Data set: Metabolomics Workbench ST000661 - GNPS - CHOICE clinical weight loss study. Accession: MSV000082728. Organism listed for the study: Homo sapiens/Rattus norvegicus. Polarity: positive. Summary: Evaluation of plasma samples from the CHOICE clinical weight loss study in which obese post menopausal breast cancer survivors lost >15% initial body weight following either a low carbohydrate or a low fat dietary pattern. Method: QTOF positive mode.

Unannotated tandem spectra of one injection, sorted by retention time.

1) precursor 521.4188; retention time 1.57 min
<m_z>104.1089 184.0733 185.0788 391.3540 462.2575 467.3929 485.3945 503.3315 503.4098 521.4191</m_z>
<intensity>15 76 20 12 20 10 13 32 18 100</intensity>

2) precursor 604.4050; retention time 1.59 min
<m_z>184.0742 507.3222 528.3472 546.3582 604.4088</m_z>
<intensity>15 9 8 100 9</intensity>

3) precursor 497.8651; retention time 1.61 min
<m_z>86.0980 104.1082 105.1109 125.0002 166.0621 184.0736 185.0761 314.2778 479.3317</m_z>
<intensity>6 25 7 12 5 100 30 6 40</intensity>

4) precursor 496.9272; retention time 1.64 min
<m_z>86.0987 104.1084 125.0006 184.0735 313.2758 478.3293</m_z>
<intensity>6 22 12 100 5 37</intensity>

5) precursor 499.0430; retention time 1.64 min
<m_z>86.0985 104.1118 105.1144 125.0032 166.0687 184.0725 185.0744 186.0764 480.3365 496.7733</m_z>
<intensity>10 19 22 37 9 100 37 32 83 16</intensity>

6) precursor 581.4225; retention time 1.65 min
<m_z>71.0758 86.0986 184.0647 184.0749 185.0772 510.3544 523.3523 564.1751 564.1965 581.4286</m_z>
<intensity>8 23 4 22 4 12 17 10 43 100</intensity>

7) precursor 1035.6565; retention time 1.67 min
<m_z>478.3374 496.3475 497.3410 518.3257 522.3541 1015.6397 1017.6412 1017.6851 1032.3593 1035.6548</m_z>
<intensity>7 13 3 3 8 3 2 10 2 100</intensity>

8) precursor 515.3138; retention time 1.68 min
<m_z>104.1083 162.9449 240.1010 313.2728 419.1867 431.1901 478.2658 478.3276 485.7731 515.3141</m_z>
<intensity>14 3 3 4 3 4 6 18 7 100</intensity>

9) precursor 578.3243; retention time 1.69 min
<m_z>104.1085 266.0603 459.2471 462.2810 478.3240 480.2896 518.3077 526.2881 560.3120 578.3303</m_z>
<intensity>12 7 20 7 9 18 14 10 25 100</intensity>

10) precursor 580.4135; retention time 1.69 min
<m_z>184.0735 504.3401 522.3556 580.4094</m_z>
<intensity>23 4 100 9</intensity>

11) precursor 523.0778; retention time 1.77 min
<m_z>104.1081 125.0007 184.0733 258.1115 339.2873 504.3485 505.3465 520.7003</m_z>
<intensity>11 7 100 4 5 37 11 7</intensity>

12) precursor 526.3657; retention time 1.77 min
<m_z>187.0775 187.0881 261.1062 508.3595 526.3663</m_z>
<intensity>10 3 8 17 100</intensity>

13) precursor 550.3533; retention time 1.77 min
<m_z>59.0635 59.0729 184.0736 228.9991 339.2934 435.1701 485.2670 491.2289 550.3513</m_z>
<intensity>13 3 70 7 11 14 5 6 100</intensity>

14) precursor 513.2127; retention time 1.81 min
<m_z>187.0162 250.9848 457.1526 513.2141</m_z>
<intensity>15 17 100 45</intensity>

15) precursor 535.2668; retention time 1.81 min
<m_z>59.0642 59.0770 136.9424 475.2150 535.2734</m_z>
<intensity>23 4 6 16 100</intensity>

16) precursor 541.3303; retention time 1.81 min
<m_z>104.1088 162.9432 240.1041 321.2100 457.2150 501.2243 504.3438 511.7936 511.8151 541.3290</m_z>
<intensity>11 3 4 4 3 3 18 5 3 100</intensity>

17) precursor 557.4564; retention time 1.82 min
<m_z>95.0822 195.0373 363.2911 454.7227 497.1854 522.4397 539.4395 539.4533 540.4360 557.4494</m_z>
<intensity>2 4 4 5 2 26 8 3 8 100</intensity>

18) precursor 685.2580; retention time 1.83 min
<m_z>116.9683 195.0365 435.1750 685.2616</m_z>
<intensity>13 100 5 49</intensity>

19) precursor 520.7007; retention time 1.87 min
<m_z>104.1087 184.0741 321.2275 457.1973 461.2554 462.3327 502.3239 502.3995 503.4106 504.3492</m_z>
<intensity>17 100 9 12 19 10 20 70 11 12</intensity>

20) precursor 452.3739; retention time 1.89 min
<m_z>183.0381 195.0318 229.0005 435.1671</m_z>
<intensity>18 12 50 100</intensity>

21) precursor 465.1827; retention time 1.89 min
<m_z>83.0484 113.0012 113.0147 195.0436 213.0517 259.0141 331.1358 377.0897 433.1549 465.1876</m_z>
<intensity>10 4 4 5 14 42 20 22 16 100</intensity>

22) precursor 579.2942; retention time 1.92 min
<m_z>59.0640 147.1180 279.1145 327.0428 436.1841 465.1928 519.2498 523.0989 549.1702 579.3002</m_z>
<intensity>13 4 4 5 6 22 17 10 5 100</intensity>

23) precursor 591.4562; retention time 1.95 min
<m_z>184.0749 397.3051 435.1715 436.1714 474.2773 531.3331 533.3574 555.4484 573.4542 591.4589</m_z>
<intensity>17 14 13 14 21 17 29 36 31 100</intensity>

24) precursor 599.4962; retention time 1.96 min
<m_z>59.0668 184.0709 219.1792 319.1948 337.2036 492.3405 510.3509 526.2913 581.2205 581.3751</m_z>
<intensity>8 19 7 100 13 9 8 19 10 13</intensity>

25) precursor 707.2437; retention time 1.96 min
<m_z>217.0190 427.0129 457.1501 512.3630 513.2123 707.2474</m_z>
<intensity>7 26 100 5 53 89</intensity>

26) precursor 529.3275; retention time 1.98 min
<m_z>104.1090 162.9470 286.9536 433.2119 433.2730 445.2018 473.1256 492.3502 499.7973 529.3323</m_z>
<intensity>14 8 7 7 4 11 8 23 10 100</intensity>

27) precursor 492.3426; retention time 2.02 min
<m_z>86.1000 117.0094 228.9988 230.0043 298.2491 390.9708 435.1667 435.1768 436.1806 492.3462</m_z>
<intensity>7 3 6 3 4 12 6 3 10 100</intensity>

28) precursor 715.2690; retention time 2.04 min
<m_z>116.9682 195.0360 465.1870 521.0341 611.2381 715.2746</m_z>
<intensity>13 100 15 8 4 82</intensity>

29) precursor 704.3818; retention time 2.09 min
<m_z>184.0733 492.3433 510.3575 644.2875 704.3826</m_z>
<intensity>16 5 100 4 21</intensity>

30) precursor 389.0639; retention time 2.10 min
<m_z>116.9686 134.9784 195.0361 371.0566 389.0645</m_z>
<intensity>38 5 100 15 5</intensity>

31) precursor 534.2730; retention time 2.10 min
<m_z>244.9986 321.0285 377.0935 433.1533 478.2140 489.2103 534.2738</m_z>
<intensity>9 12 21 100 5 4 50</intensity>

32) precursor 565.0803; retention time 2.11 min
<m_z>116.9688 195.0362 310.9974 329.0090 371.0560 565.0852</m_z>
<intensity>6 36 5 18 100 10</intensity>

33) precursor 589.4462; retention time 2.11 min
<m_z>59.0729 101.0709 140.9857 195.0363 201.0450 395.0673 417.3325 434.1582 529.2188 589.4487</m_z>
<intensity>6 3 3 3 13 60 3 12 8 100</intensity>

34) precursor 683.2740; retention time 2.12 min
<m_z>116.9687 195.0361</m_z>
<intensity>10 100</intensity>

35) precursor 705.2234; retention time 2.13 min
<m_z>217.0173 455.1368 511.1988 649.1636 705.2275</m_z>
<intensity>52 24 76 7 100</intensity>

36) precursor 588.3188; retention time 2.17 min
<m_z>100.1142 195.0369 196.0393 200.0438 394.0452 394.0705 433.1585 484.1794 532.1296 588.3252</m_z>
<intensity>10 32 10 6 12 28 39 7 9 100</intensity>

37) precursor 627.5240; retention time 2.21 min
<m_z>59.0621 104.1082 433.3346 461.2357 586.2767 586.3847 610.2606 610.4557 627.5242</m_z>
<intensity>10 100 41 9 85 31 10 10 98</intensity>

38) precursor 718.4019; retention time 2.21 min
<m_z>184.0729 506.3580 524.3721 718.4042</m_z>
<intensity>37 7 100 28</intensity>

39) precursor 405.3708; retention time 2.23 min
<m_z>67.0540 116.9691 195.0377 321.2872 344.1216 345.2112 387.3285 405.3740</m_z>
<intensity>4 10 24 9 3 75 6 100</intensity>

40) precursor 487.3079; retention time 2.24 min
<m_z>146.8734 148.8865 232.9799 281.0710 324.9073 425.6682 427.0148 445.0213</m_z>
<intensity>13 11 14 4 14 11 100 14</intensity>

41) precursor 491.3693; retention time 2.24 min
<m_z>116.9706 177.0224 195.0361 211.1326 232.9887 235.0794 235.1024 303.2272 433.2645 491.3709</m_z>
<intensity>12 11 30 8 19 13 6 7 12 100</intensity>

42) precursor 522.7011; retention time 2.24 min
<m_z>59.0596 104.1107 124.9978 125.0104 184.0740 486.4062 504.3634 504.4076 504.4267</m_z>
<intensity>7 7 13 13 100 40 28 44 68</intensity>

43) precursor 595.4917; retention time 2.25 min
<m_z>391.3608 401.1911 401.2702 405.3765 435.3439 535.3073 535.3695 559.4755 577.4838 595.4858</m_z>
<intensity>19 100 13 12 12 12 17 48 80 72</intensity>

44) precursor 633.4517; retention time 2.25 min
<m_z>295.1915 299.1356 377.1977 548.3536 573.2122 573.4182 633.4476</m_z>
<intensity>2 5 4 3 5 46 100</intensity>

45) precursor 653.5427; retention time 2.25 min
<m_z>295.1987 296.1987 459.3506 552.4423 570.4626 593.2313 593.4069 609.3990 609.4304 653.5404</m_z>
<intensity>40 27 47 75 32 34 100 22 17 86</intensity>

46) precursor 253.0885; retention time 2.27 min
<m_z>59.0643 116.9689 134.9776 195.0357 253.0888</m_z>
<intensity>45 81 8 100 12</intensity>

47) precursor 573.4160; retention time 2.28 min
<m_z>195.0365 379.1886 453.1892 513.2075 513.2650 513.3145 513.3257 514.2994 555.4482 573.4202</m_z>
<intensity>24 3 29 5 5 11 7 4 10 100</intensity>

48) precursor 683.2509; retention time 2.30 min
<m_z>232.9823 324.9060 427.0145 445.0228 554.8360 683.2545</m_z>
<intensity>11 9 100 22 5 82</intensity>

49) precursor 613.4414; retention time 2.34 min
<m_z>104.1087 392.3624 436.3552 450.2681 524.3694 553.3693 560.4767 578.4870 596.4934 613.4403</m_z>
<intensity>8 14 13 13 11 8 48 100 42 95</intensity>

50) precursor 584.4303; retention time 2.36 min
<m_z>104.1086 184.0739 185.0787 508.3640 525.3742 526.3791 554.3356 584.4307</m_z>
<intensity>8 10 5 5 21 100 41 11</intensity>

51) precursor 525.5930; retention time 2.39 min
<m_z>86.0985 104.1086 105.1116 125.0004 184.0740 185.0767 342.3088 507.3647 523.7098</m_z>
<intensity>5 25 7 8 100 32 7 56 8</intensity>

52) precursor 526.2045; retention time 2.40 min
<m_z>104.1081 125.0012 184.0734 185.0752 186.0768 341.3031 342.3042 507.3658 508.3678 523.7366</m_z>
<intensity>17 9 100 33 8 5 6 46 26 6</intensity>

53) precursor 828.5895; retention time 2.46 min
<m_z>104.1080 184.0734 546.3535 546.3744 633.4457 634.4455 768.3663 768.4676 810.4677 828.5980</m_z>
<intensity>3 3 8 3 2 17 2 2 12 100</intensity>

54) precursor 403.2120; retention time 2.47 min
<m_z>209.0782 320.2082 321.2126 339.2190 362.2435 403.2116</m_z>
<intensity>8 4 100 10 6 31</intensity>

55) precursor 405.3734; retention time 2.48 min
<m_z>109.1021 123.1156 195.0378 263.2752 321.2127 322.2034 323.2016 323.2164 323.2245 405.3721</m_z>
<intensity>3 8 11 4 6 13 4 17 9 100</intensity>

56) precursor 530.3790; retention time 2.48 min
<m_z>341.3053 347.3124 427.2955 471.1698 471.3027 471.3413 489.1969 489.3291 530.3825</m_z>
<intensity>6 6 3 7 54 4 15 13 100</intensity>

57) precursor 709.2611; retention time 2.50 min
<m_z>232.9837 324.9076 427.0131 445.0218 709.2681</m_z>
<intensity>4 9 92 11 100</intensity>

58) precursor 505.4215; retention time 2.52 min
<m_z>195.0065 195.0370 342.3077 462.2681 462.3056</m_z>
<intensity>5 35 20 100 8</intensity>

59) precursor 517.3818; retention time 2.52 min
<m_z>195.0351 235.0753 237.1465 321.2402 517.3854</m_z>
<intensity>10 13 12 12 100</intensity>

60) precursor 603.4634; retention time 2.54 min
<m_z>238.9964 321.2112 409.2628 543.1808 543.2067 562.3761 603.4613</m_z>
<intensity>6 100 25 9 12 10 70</intensity>

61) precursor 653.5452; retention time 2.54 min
<m_z>59.0647 184.0711 195.0345 371.2244 459.3386 593.3684 617.4827 636.2928 637.3074 653.5449</m_z>
<intensity>14 2 2 5 3 3 6 3 7 100</intensity>

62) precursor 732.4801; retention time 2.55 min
<m_z>489.3603 549.4117 549.4386 613.3395 647.4161 671.3709 672.3892 672.4108 673.4075 732.4758</m_z>
<intensity>18 17 5 8 5 7 2 7 33 100</intensity>

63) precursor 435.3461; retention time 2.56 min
<m_z>84.0817 175.1497 183.0391 195.0402 229.0033 229.0255 239.1481 314.9971 417.3437 435.3458</m_z>
<intensity>9 3 6 44 27 10 7 23 18 100</intensity>

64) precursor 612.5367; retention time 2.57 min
<m_z>263.2382 279.2329 297.2442 315.2556 391.3544 405.3755 435.3468 559.4710 577.4820 595.4910</m_z>
<intensity>6 24 14 15 15 11 21 43 100 51</intensity>

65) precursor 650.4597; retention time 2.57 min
<m_z>147.1179 184.0736 337.0222 393.0871 413.0523 469.1184 525.1795 581.2418 637.2933</m_z>
<intensity>8 100 48 41 9 16 89 91 12</intensity>

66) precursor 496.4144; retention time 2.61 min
<m_z>104.1093 124.9988 184.0721 393.2898 452.3765 478.3260 478.3365 478.3476 479.3985 496.4119</m_z>
<intensity>27 7 100 9 30 23 25 14 11 10</intensity>

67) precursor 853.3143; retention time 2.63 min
<m_z>217.0183 659.2879 853.3185</m_z>
<intensity>34 67 100</intensity>

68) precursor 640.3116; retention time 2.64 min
<m_z>338.0189 339.0313 394.0910 395.0929 527.1902 528.1870 583.2524 584.2502 640.3154</m_z>
<intensity>2 4 2 5 10 14 14 47 100</intensity>

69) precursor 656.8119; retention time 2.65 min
<m_z>337.0246 525.1863 527.1847 581.2427 582.2491 583.2509 637.3047 639.3092 654.3394 656.8129</m_z>
<intensity>7 8 8 26 7 34 62 100 6 14</intensity>

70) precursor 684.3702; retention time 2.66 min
<m_z>526.1746 583.2561 639.3169 643.3161 661.3256 661.3551 684.3718</m_z>
<intensity>7 5 15 84 5 8 100</intensity>

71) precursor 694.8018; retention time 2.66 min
<m_z>253.2567 525.1846 579.5373 581.2383 634.4424 634.4742 637.2982 637.3229 694.8002</m_z>
<intensity>7 15 100 24 8 5 13 13 14</intensity>

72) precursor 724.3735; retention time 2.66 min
<m_z>88.0779 581.2415 637.3120 724.3741</m_z>
<intensity>15 2 17 100</intensity>

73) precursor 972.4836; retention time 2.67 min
<m_z>581.2430 637.3068 654.3334 972.4833</m_z>
<intensity>15 100 25 19</intensity>

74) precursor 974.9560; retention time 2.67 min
<m_z>581.2406 637.3059 638.3057 654.3290 659.2869 974.9521</m_z>
<intensity>13 100 7 10 67 62</intensity>

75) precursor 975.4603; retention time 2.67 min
<m_z>581.2440 582.2499 637.3077 638.3110 654.3337 655.3297 659.2902 660.2933 966.4363 975.4595</m_z>
<intensity>14 4 62 41 9 5 62 31 3 100</intensity>

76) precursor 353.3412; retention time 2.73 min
<m_z>83.0878 95.0871 146.8733 148.8877 149.1373 232.9879 293.0027 353.3413</m_z>
<intensity>13 10 10 25 8 53 100 84</intensity>

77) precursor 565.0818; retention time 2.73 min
<m_z>116.9681 195.0368 268.9541 311.0008 329.0109 371.0546 565.0790</m_z>
<intensity>5 25 4 8 15 100 14</intensity>

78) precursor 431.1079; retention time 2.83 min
<m_z>116.9682 134.9776 195.0365 237.0819 431.1116</m_z>
<intensity>19 8 64 100 9</intensity>

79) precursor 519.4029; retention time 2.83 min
<m_z>195.0350 239.1615 239.1706 321.0303 433.1451 519.4045</m_z>
<intensity>14 12 20 18 5 100</intensity>

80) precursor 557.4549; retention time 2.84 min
<m_z>116.9665 189.1620 456.1616 557.4551</m_z>
<intensity>3 4 15 100</intensity>

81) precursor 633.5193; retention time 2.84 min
<m_z>59.0654 59.0719 59.0803 335.1972 353.1977 353.2131 355.2239 633.5109</m_z>
<intensity>35 5 5 34 6 9 23 100</intensity>

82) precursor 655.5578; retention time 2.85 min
<m_z>59.0650 394.0924 581.2499 582.2501 638.3112 655.5641</m_z>
<intensity>15 4 14 42 100 79</intensity>

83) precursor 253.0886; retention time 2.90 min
<m_z>59.0642 116.9686 134.9789 195.0358 253.0903</m_z>
<intensity>39 77 6 100 10</intensity>

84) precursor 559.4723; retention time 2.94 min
<m_z>247.2471 503.1465 503.1743 559.4713</m_z>
<intensity>4 5 6 100</intensity>

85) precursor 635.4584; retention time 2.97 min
<m_z>337.2076 353.2019 355.2144 373.2348 575.2742 617.4501 635.4563</m_z>
<intensity>7 3 31 5 4 1 100</intensity>

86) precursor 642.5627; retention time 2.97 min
<m_z>161.1312 256.9626 281.2556 281.2697 299.2543 313.9659 317.2682 361.2314 440.1335 642.5629</m_z>
<intensity>6 8 37 8 8 13 26 18 15 100</intensity>

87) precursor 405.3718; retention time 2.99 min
<m_z>57.0371 67.0586 116.9688 195.0350 279.2280 323.2263 387.0588 405.3742</m_z>
<intensity>4 7 43 100 10 78 23 82</intensity>

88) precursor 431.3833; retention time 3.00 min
<m_z>116.9693 163.1449 195.0366 228.1925 228.2159 237.0826 244.1959 244.2499 251.1922 431.3880</m_z>
<intensity>26 10 91 7 5 100 5 4 4 24</intensity>

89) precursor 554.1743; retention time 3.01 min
<m_z>73.0524 207.0282 223.0629 223.0818 266.9940 267.0087 281.0477 281.0595 355.0707 371.1001</m_z>
<intensity>6 14 36 6 21 6 32 16 68 100</intensity>

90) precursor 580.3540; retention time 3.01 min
<m_z>116.9678 195.0357 580.3569</m_z>
<intensity>11 100 15</intensity>

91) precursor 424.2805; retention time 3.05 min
<m_z>149.0278 195.0419 237.1561 323.2243 424.2826</m_z>
<intensity>4 14 21 18 100</intensity>

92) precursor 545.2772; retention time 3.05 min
<m_z>165.0294 183.0428 195.0340 228.9985 229.0092 435.1727 545.2800</m_z>
<intensity>18 23 6 5 17 100 41</intensity>

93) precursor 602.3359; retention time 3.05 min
<m_z>217.0206 221.1733 250.1784 266.1749 362.3185 406.2870 406.3004 408.3115 602.3309</m_z>
<intensity>34 38 36 19 12 10 5 100 91</intensity>

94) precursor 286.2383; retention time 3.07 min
<m_z>86.0604 180.1772 251.2064 269.2097 269.2214 286.2417</m_z>
<intensity>5 23 100 85 19 87</intensity>

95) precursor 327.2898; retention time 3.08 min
<m_z>85.1149 98.9846 228.0946 327.2854</m_z>
<intensity>4 2 7 100</intensity>

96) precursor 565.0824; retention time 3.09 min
<m_z>116.9688 195.0359 268.9477 310.9971 329.0068 371.0533 565.0846</m_z>
<intensity>5 27 4 7 14 100 7</intensity>

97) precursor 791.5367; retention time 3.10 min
<m_z>116.9685 195.0354 475.2904 597.4473 731.3453 731.3780 731.4070 773.5455 791.5376</m_z>
<intensity>10 100 6 44 8 6 6 11 76</intensity>

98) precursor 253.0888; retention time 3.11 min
<m_z>59.0644 116.9685 134.9784 195.0356 253.0883</m_z>
<intensity>35 70 4 100 10</intensity>

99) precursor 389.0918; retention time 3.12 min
<m_z>116.9687 134.9792 195.0362 371.0551</m_z>
<intensity>34 4 100 17</intensity>

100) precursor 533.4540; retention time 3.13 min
<m_z>116.9688 145.1003 189.0165 195.0345 309.2105 310.2070 497.1898 497.4218 515.4392 533.4533</m_z>
<intensity>10 5 9 7 13 19 11 17 18 100</intensity>
